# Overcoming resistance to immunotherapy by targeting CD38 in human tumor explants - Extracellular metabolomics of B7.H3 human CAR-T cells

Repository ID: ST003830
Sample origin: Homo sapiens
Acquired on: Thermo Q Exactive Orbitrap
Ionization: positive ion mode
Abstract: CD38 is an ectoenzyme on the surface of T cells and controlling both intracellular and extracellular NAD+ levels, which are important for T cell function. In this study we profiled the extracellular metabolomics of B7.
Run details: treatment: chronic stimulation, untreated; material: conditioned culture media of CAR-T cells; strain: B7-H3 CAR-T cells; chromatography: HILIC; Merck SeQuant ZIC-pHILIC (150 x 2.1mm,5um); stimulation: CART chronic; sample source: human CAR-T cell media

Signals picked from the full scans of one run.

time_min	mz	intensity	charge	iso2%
10.08	89.043	3.6e5	-	-
10.08	236.077	3.4e5	-	-
10.10	309.129	3.4e6	-	-
10.10	364.122	1.5e6	-	-
10.10	235.129	1.3e6	-	-
10.10	252.134	9.8e5	-	-
10.10	201.087	6.6e5	-	-
10.10	219.098	6.0e5	-	-
10.10	275.087	5.1e5	-	-
10.10	307.685	4.6e5	2	-
10.10	250.051	4.3e5	-	-
10.10	173.021	3.8e5	-	-
10.12	321.093	7.6e5	-	-
10.18	123.040	2.2e6	-	-
10.18	273.119	2.1e6	1	-
10.18	271.104	1.0e6	-	-
10.18	210.035	8.4e5	-	-
10.18	287.110	7.3e5	-	-
10.20	292.103	3.0e6	-	-
10.20	234.109	2.0e6	1	-
10.20	335.156	1.2e6	1	-
10.20	232.129	3.4e5	-	-
10.22	74.097	9.1e5	-	-
10.22	172.072	7.7e5	-	-
10.22	148.072	7.6e5	-	-
10.22	273.130	5.8e5	-	-
10.22	172.116	4.0e5	-	-
10.22	332.095	3.4e5	-	-
10.22	912.598	3.4e5	-	-
10.24	250.155	4.3e5	-	-
10.25	250.092	2.2e6	1	-
10.25	188.053	2.0e6	-	-
10.25	324.059	1.2e6	1	-
10.25	192.033	1.1e6	-	-
10.25	166.081	7.8e5	-	-
10.25	361.102	6.6e5	-	-
10.25	292.027	5.0e5	-	-
10.25	121.069	4.1e5	-	-
10.25	293.106	3.8e5	-	-
10.27	275.135	1.9e6	-	-
10.27	298.101	1.8e6	1	-
10.27	166.065	1.6e6	-	-
10.27	269.048	8.9e5	-	-
10.27	190.082	7.3e5	-	-
10.27	314.075	7.1e5	-	-
10.29	270.045	3.2e6	-	-
10.29	263.135	2.5e6	1	-
10.29	112.051	1.0e6	-	-
10.29	383.085	6.7e5	-	-
10.29	339.121	6.1e5	-	-
10.31	277.029	8.5e5	-	-
10.31	192.068	6.8e5	-	-
10.31	244.048	6.1e5	-	-
10.31	348.022	6.0e5	-	-
10.31	146.027	4.7e5	-	-
10.31	294.130	4.3e5	-	-
10.31	259.092	3.9e5	-	-
10.31	343.161	3.5e5	-	-
10.33	176.056	2.1e6	-	-
10.33	255.047	1.9e6	-	-
10.33	175.083	1.3e6	-	-
10.33	167.068	1.2e6	-	-
10.33	247.129	5.3e5	-	-
10.33	279.155	5.0e5	-	-
10.35	166.079	1.7e6	-	-
10.35	360.150	1.5e6	1	-
10.35	166.062	8.1e5	-	-
10.35	304.187	7.2e5	-	-
10.35	245.113	6.9e5	-	-
10.35	166.014	5.5e5	-	-
10.35	166.083	4.5e5	-	-
10.35	125.038	3.7e5	-	-
10.37	262.038	1.9e6	-	-
10.37	302.098	1.3e6	1	-
10.37	305.146	9.6e5	-	-
10.37	320.035	5.4e5	-	-
10.37	248.124	5.3e5	-	-
10.37	316.125	4.5e5	-	-
10.41	309.129	3.1e6	-	-
10.41	88.076	1.1e6	-	-
10.41	364.122	1.1e6	-	-
10.41	144.982	8.5e5	-	-
10.41	290.123	3.5e5	-	-
10.43	170.056	7.7e5	-	-
10.43	303.082	7.2e5	-	-
10.43	255.009	6.5e5	-	-
10.43	320.109	6.0e5	-	-
10.43	263.087	5.8e5	-	-
10.45	342.139	3.0e6	1	-
10.45	300.645	1.9e6	-	-
10.45	239.139	1.7e6	1	-
10.45	235.057	4.8e5	-	-
10.45	329.047	4.3e5	-	-
10.45	188.067	4.2e5	-	-
10.45	284.197	3.8e5	-	-
10.45	174.998	3.4e5	-	-
10.47	191.066	1.5e6	-	-
10.47	254.087	7.9e5	-	-
10.47	202.180	5.7e5	-	-
10.47	307.161	4.0e5	-	-
10.49	210.061	1.9e6	-	-
10.49	192.050	1.4e6	-	-
10.49	257.077	8.9e5	-	-
10.49	236.077	8.5e5	-	-
10.49	247.092	5.3e5	-	-
10.49	149.071	4.5e5	-	-
10.49	332.045	4.0e5	-	-
10.49	300.048	3.5e5	-	-
10.50	172.133	2.1e6	-	-
10.50	317.146	1.0e6	-	-
10.50	338.119	7.7e5	-	-
10.50	215.114	6.1e5	-	-
10.50	233.027	5.8e5	-	-
10.50	289.151	4.2e5	-	-
10.50	174.040	4.0e5	-	-
10.50	172.108	3.8e5	-	-
10.50	279.061	3.5e5	-	-
10.52	74.024	7.2e5	-	-
10.52	194.118	7.0e5	-	-
10.52	168.138	5.3e5	-	-
10.52	166.098	5.0e5	-	-
10.52	228.062	4.5e5	-	-
10.54	296.098	3.1e6	-	-
10.54	231.098	3.0e6	1	-
10.54	278.987	2.4e6	-	-
10.54	155.082	1.4e6	-	-
10.54	190.108	1.2e6	-	-
10.54	284.995	7.7e5	-	-
10.54	428.084	7.1e5	-	-
10.54	282.145	4.9e5	-	-
10.54	212.056	4.4e5	-	-
10.54	318.130	4.3e5	-	-
10.56	304.027	6.5e5	-	-
10.56	525.020	4.6e5	-	-
10.56	200.201	3.4e5	-	-
10.58	120.011	1.6e6	-	-
10.58	195.026	8.3e5	-	-
10.58	481.055	8.2e5	-	-
10.58	261.156	6.6e5	-	-
10.58	371.058	5.1e5	-	-
10.58	196.010	3.8e5	-	-
10.60	151.984	2.1e6	-	-
10.60	122.027	1.4e6	-	-
10.60	74.024	9.9e5	-	-
10.60	285.021	9.0e5	-	-
10.60	251.041	7.6e5	-	-
10.60	245.023	6.9e5	-	-
10.60	153.999	6.1e5	-	-
10.60	187.071	5.2e5	-	-
10.62	278.087	2.9e6	-	-
10.62	318.202	1.3e6	-	-
10.62	319.161	1.2e6	1	-
10.62	177.999	6.8e5	-	-
10.62	257.124	4.3e5	-	-
10.62	260.197	3.8e5	-	-
10.64	293.098	2.1e6	1	-
10.64	206.066	7.2e5	-	-
10.64	351.103	3.5e5	-	-
10.68	262.103	1.5e6	-	-
10.68	304.103	6.4e5	-	-
10.68	331.125	5.0e5	-	-
10.68	164.056	4.4e5	-	-
10.68	171.040	3.8e5	-	-
10.70	656.885	8.9e5	-	-
10.70	201.051	7.4e5	-	-
10.70	203.007	7.4e5	-	-
10.70	276.155	6.3e5	-	-
10.70	305.098	4.0e5	-	-
10.72	112.039	8.7e5	-	-
10.72	232.082	3.6e5	-	-
10.75	336.894	2.8e6	1	-
10.75	414.885	1.6e6	-	-
10.75	400.901	1.6e6	-	-
10.75	98.984	1.5e6	-	-
10.75	433.887	1.2e6	-	-
10.75	256.928	1.1e6	-	-
10.75	357.934	8.8e5	1	-
10.75	140.011	5.9e5	-	-
10.75	315.071	4.6e5	-	-
10.75	300.984	4.3e5	-	-
10.75	399.904	4.0e5	-	-
10.75	146.980	3.9e5	-	-
10.75	556.794	3.8e5	-	-
10.75	245.066	3.4e5	-	-
10.77	333.082	5.1e5	-	-
10.77	620.800	3.5e5	-	-
10.81	540.835	4.2e5	-	-
10.81	148.043	3.9e5	-	-
10.83	438.843	1.9e6	-	-
10.83	172.024	1.1e6	-	-
10.83	176.962	7.7e5	-	-
10.83	348.093	6.3e5	-	-
10.83	143.045	5.2e5	-	-
10.83	207.061	3.7e5	-	-
10.85	335.074	7.6e5	-	-
10.87	313.052	2.7e6	1	10
10.87	366.103	7.6e5	-	-
10.87	280.066	6.5e5	-	-
10.89	339.103	2.1e6	1	-
10.89	365.083	1.3e6	-	-
10.89	223.075	1.1e6	-	-
10.89	244.045	8.4e5	-	-
10.89	166.086	4.3e5	-	-
10.89	358.876	4.0e5	-	-
10.89	150.055	3.7e5	-	-
10.91	347.072	1.6e6	1	-
10.91	302.146	3.9e5	-	-
10.93	142.948	5.0e5	-	-
10.93	495.220	4.8e5	1	-
10.93	198.097	4.6e5	-	-
10.93	337.088	4.1e5	-	-
10.93	319.077	3.9e5	-	-
10.93	233.113	3.6e5	-	-
10.95	203.053	6.8e5	-	-
10.95	248.113	5.4e5	-	-
10.97	279.082	4.9e5	-	-
10.97	199.108	3.6e5	-	-
10.99	245.077	9.0e5	-	-
10.99	318.093	9.0e5	-	-
10.99	353.119	8.5e5	-	-
10.99	194.085	7.5e5	-	-
10.99	293.145	4.5e5	-	-
10.99	295.150	4.3e5	-	-
10.99	219.005	4.0e5	-	-
11.00	340.087	1.7e6	1	-
11.00	288.083	4.0e5	-	-
11.02	471.219	2.6e6	1	-
11.02	525.222	9.5e5	1	-
11.02	261.072	6.5e5	-	-
11.04	521.112	9.4e5	-	-
11.04	184.108	5.2e5	-	-
11.06	301.150	7.4e5	-	-
11.06	265.112	4.8e5	-	-
11.06	276.155	3.6e5	-	-
11.08	341.164	2.7e6	2	-
11.08	363.168	2.2e6	1	-
11.08	548.261	2.0e6	1	-
11.08	519.124	1.9e6	1	-
11.08	457.131	1.7e6	1	-
11.08	340.666	8.7e5	-	-
11.08	245.124	6.8e5	-	-
11.08	291.166	6.5e5	-	-
11.08	317.145	6.4e5	-	-
11.10	175.119	2.5e6	1	-
11.10	440.149	2.4e6	-	-
11.10	359.154	2.3e6	1	-
11.10	247.104	1.8e6	1	-
11.10	266.150	1.0e6	-	-
11.10	353.167	9.2e5	-	-
11.10	257.161	8.1e5	-	-
11.10	362.173	7.4e5	-	-
11.10	260.113	6.8e5	-	-
11.10	84.292	6.2e5	-	-
11.10	257.124	5.4e5	-	-
11.10	278.124	4.3e5	-	-
11.12	415.149	8.8e5	-	-
11.12	203.114	6.6e5	-	-
11.12	158.154	6.6e5	-	-
11.12	275.171	6.5e5	-	-
11.12	133.105	5.4e5	-	-
11.12	393.151	4.7e5	-	-
11.12	158.093	4.0e5	-	-
11.12	170.093	4.0e5	-	-
11.12	187.119	3.8e5	-	-
11.12	202.124	3.4e5	-	-
11.14	130.098	3.5e6	-	-
11.14	110.060	1.2e6	-	-
11.14	217.130	9.8e5	-	-
11.14	337.205	8.9e5	-	-
11.14	70.065	6.9e5	-	-
11.14	333.140	5.1e5	-	-
11.14	305.146	4.8e5	-	-
11.14	198.113	4.2e5	-	-
11.14	154.086	3.4e5	-	-
11.14	265.103	3.4e5	-	-
11.16	83.060	2.8e6	-	-
11.16	114.091	2.5e6	1	-
11.16	111.044	6.5e5	-	-
11.18	553.180	7.0e5	-	-
11.18	231.061	6.1e5	-	-
11.18	278.087	4.5e5	-	-
11.18	351.150	4.5e5	-	-
11.18	331.148	4.3e5	-	-
11.18	260.088	4.0e5	-	-
11.18	379.183	3.7e5	-	-
11.20	291.155	6.3e5	-	-
11.22	314.108	1.3e6	-	-
11.22	130.086	1.1e6	-	-
11.24	128.071	3.8e6	-	-
11.24	274.056	1.6e6	-	-
11.24	203.139	5.5e5	-	-
11.24	291.083	5.0e5	-	-
11.24	248.077	3.8e5	-	-
11.24	200.056	3.7e5	-	-
11.24	130.123	3.7e5	-	-
11.24	284.197	3.7e5	-	-
11.25	112.087	2.9e6	-	-
11.25	210.061	1.8e6	-	-
11.25	130.159	1.7e6	-	-
11.25	172.108	6.0e5	-	-
11.25	322.077	3.7e5	-	-
11.27	315.152	2.6e6	1	-
11.27	323.156	1.7e6	1	-
11.27	145.097	6.7e5	-	-
11.27	362.069	6.1e5	-	-
11.27	231.011	3.4e5	-	-
11.29	252.993	8.6e5	-	-
11.29	203.143	4.9e5	-	-
11.29	419.079	3.9e5	-	-
11.29	369.101	3.7e5	-	-
11.33	204.148	1.3e6	-	-
11.33	300.108	9.5e5	1	-
11.35	138.055	1.2e6	1	-
11.35	181.009	6.3e5	-	-
11.35	158.129	6.0e5	-	-
11.39	299.037	8.6e5	-	-
11.41	258.061	1.0e6	1	-
11.43	243.027	5.1e5	-	-
11.43	261.037	4.4e5	-	-
11.43	417.064	3.9e5	-	-
11.45	127.039	9.4e5	-	-
11.45	474.088	9.1e5	1	-
11.45	283.019	8.4e5	-	-
11.45	225.016	6.7e5	-	-
11.45	221.150	6.0e5	-	-
11.45	207.005	3.6e5	-	-
11.47	329.047	1.1e6	1	9
11.47	247.056	1.0e6	-	-
11.47	434.106	6.9e5	-	-
11.47	452.081	5.7e5	-	-
11.49	242.642	3.4e5	-	-
11.51	145.061	9.3e5	-	-
11.51	341.047	5.4e5	-	-
11.52	310.113	3.5e6	-	-
11.52	295.113	2.6e6	-	-
11.52	84.044	1.8e6	-	-
11.52	292.103	1.7e6	-	-
11.52	258.110	1.7e6	-	-
11.52	171.077	1.3e6	-	-
11.52	173.092	9.6e5	-	-
11.52	165.088	9.4e5	-	-
11.52	220.082	7.6e5	-	-
11.52	268.103	7.4e5	-	-
11.52	250.092	7.2e5	-	-
11.52	276.108	5.3e5	-	-
11.52	101.071	5.2e5	-	-
11.52	294.155	4.6e5	-	-
11.52	229.118	4.0e5	-	-
11.52	176.103	3.5e5	-	-
11.58	381.065	5.5e5	-	-
11.58	157.080	4.1e5	-	-
11.60	295.094	1.9e6	-	-
11.60	464.129	9.0e5	1	-
11.60	234.077	5.3e5	-	-
11.66	276.155	1.1e6	1	-
11.66	499.225	3.5e5	-	-
11.66	273.119	3.4e5	-	-
11.74	192.050	6.7e5	-	-
11.74	293.102	4.7e5	-	-
11.78	173.103	1.2e6	-	-
11.80	291.155	8.5e5	-	-
11.80	273.145	5.7e5	1	-
11.84	364.099	1.8e6	1	7
11.84	331.148	5.7e5	-	-
11.90	201.984	1.5e6	1	10
11.90	319.161	6.0e5	1	-
11.90	238.038	5.0e5	-	-
11.94	147.113	7.5e5	1	-
11.94	620.170	4.8e5	-	-
11.98	307.077	1.4e6	1	-
12.00	619.167	2.3e6	-	-
12.00	164.067	1.5e6	1	15
12.00	141.051	5.5e5	1	13
12.00	320.109	4.0e5	1	-
12.02	123.040	3.0e6	1	13
12.02	195.025	1.1e6	1	13
12.02	124.041	3.6e5	-	-
12.04	263.087	3.4e5	-	-
12.11	249.072	6.0e5	1	-
12.11	262.888	4.6e5	-	-
12.13	142.939	8.0e5	-	-
12.15	347.072	4.1e5	1	-
12.17	292.103	7.3e5	1	-
12.17	244.024	3.4e5	1	16
12.19	657.236	8.2e5	1	-
12.19	201.040	7.4e5	1	-
12.19	133.028	5.1e5	-	-
12.19	137.983	4.6e5	-	-
12.19	202.997	3.9e5	1	17
12.21	274.092	1.5e6	-	-
12.21	248.022	3.5e5	-	-
12.25	353.998	5.6e5	1	14
12.25	210.061	4.1e5	-	-
12.25	312.971	3.9e5	1	17
12.29	297.057	1.2e6	1	12
12.29	256.030	1.1e6	1	14
12.29	274.041	4.6e5	-	-
12.31	404.026	4.8e5	1	-
12.33	215.016	1.3e6	1	-
12.39	117.074	2.5e6	-	-
